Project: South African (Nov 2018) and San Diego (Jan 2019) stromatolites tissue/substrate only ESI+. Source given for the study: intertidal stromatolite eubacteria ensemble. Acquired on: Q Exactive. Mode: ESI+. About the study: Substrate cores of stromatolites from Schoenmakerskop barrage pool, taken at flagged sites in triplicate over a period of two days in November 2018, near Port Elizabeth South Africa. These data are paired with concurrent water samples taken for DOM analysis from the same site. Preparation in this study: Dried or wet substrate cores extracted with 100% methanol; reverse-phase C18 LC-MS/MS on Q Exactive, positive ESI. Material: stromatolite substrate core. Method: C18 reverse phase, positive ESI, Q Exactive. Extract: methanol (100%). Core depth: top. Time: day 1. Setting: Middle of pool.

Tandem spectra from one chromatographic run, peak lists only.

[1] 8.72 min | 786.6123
m/z	RA
86.0965	1212
113.0598	228
124.9998	559
184.0733	10000
395.3144	173
417.2987	301
573.2750	185
699.5541	2705
712.5860	543
716.6448	153

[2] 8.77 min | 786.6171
m/z	RA
86.0965	1095
113.0597	272
125.0000	422
184.0733	10000
407.9313	284
417.2988	398
438.9389	263
699.5539	3730
712.5850	510
786.6281	1865

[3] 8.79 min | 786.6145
m/z	RA
86.0964	1081
113.0597	439
125.0002	494
184.0734	10000
277.8766	262
417.2991	344
580.6606	278
699.5537	3743
712.5897	497
786.6230	1958

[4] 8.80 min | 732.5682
m/z	RA
184.0736	7993
184.0889	1166
262.2539	1111
280.2628	1191
358.1459	880
552.4973	3850
570.5056	1337
645.5045	10000
658.5370	1555
732.5751	6719

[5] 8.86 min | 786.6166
m/z	RA
86.0966	1061
124.9998	486
184.0733	10000
253.9500	283
417.2979	497
430.3304	286
602.1567	324
699.5536	3787
712.5859	708
786.6189	2483

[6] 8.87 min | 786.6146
m/z	RA
86.0965	1334
125.0001	440
157.8783	246
184.0732	10000
290.9721	260
417.2992	479
695.1102	267
699.5549	3318
712.5844	538
786.6251	1962

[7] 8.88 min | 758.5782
m/z	RA
78.1088	191
86.0965	1143
97.9114	170
124.9998	615
126.9896	199
152.0814	182
184.0733	10000
580.6241	208
601.5736	211
671.5248	1670

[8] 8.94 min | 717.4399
m/z	RA
89.9938	1680
111.1160	1797
194.0443	1632
308.2597	2443
324.3915	2001
326.2699	2939
469.2760	5586
489.2487	10000
549.7615	1880

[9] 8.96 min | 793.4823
m/z	RA
85.0290	558
91.8696	876
184.0730	764
357.2185	620
390.0033	539
390.1600	625
491.2616	1705
517.2756	1697
543.2928	1226
793.4875	10000

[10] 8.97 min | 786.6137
m/z	RA
84.9966	280
86.0965	1268
120.9011	294
125.0000	426
184.0733	10000
228.9601	345
699.5526	3137
712.5753	624
786.6219	1937

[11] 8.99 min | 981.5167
m/z	RA
144.1323	651
567.1844	10000
570.1830	709
589.1932	1620
621.2161	1129
629.1838	748
643.1904	946
661.2116	1223
671.1957	5122
703.2220	4255

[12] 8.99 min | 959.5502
m/z	RA
444.2153	2595
495.2920	900
563.2128	1124
579.2106	1065
589.1914	4575
607.2034	6313
621.2200	2476
639.2300	10000
657.3455	1915
681.2372	1603
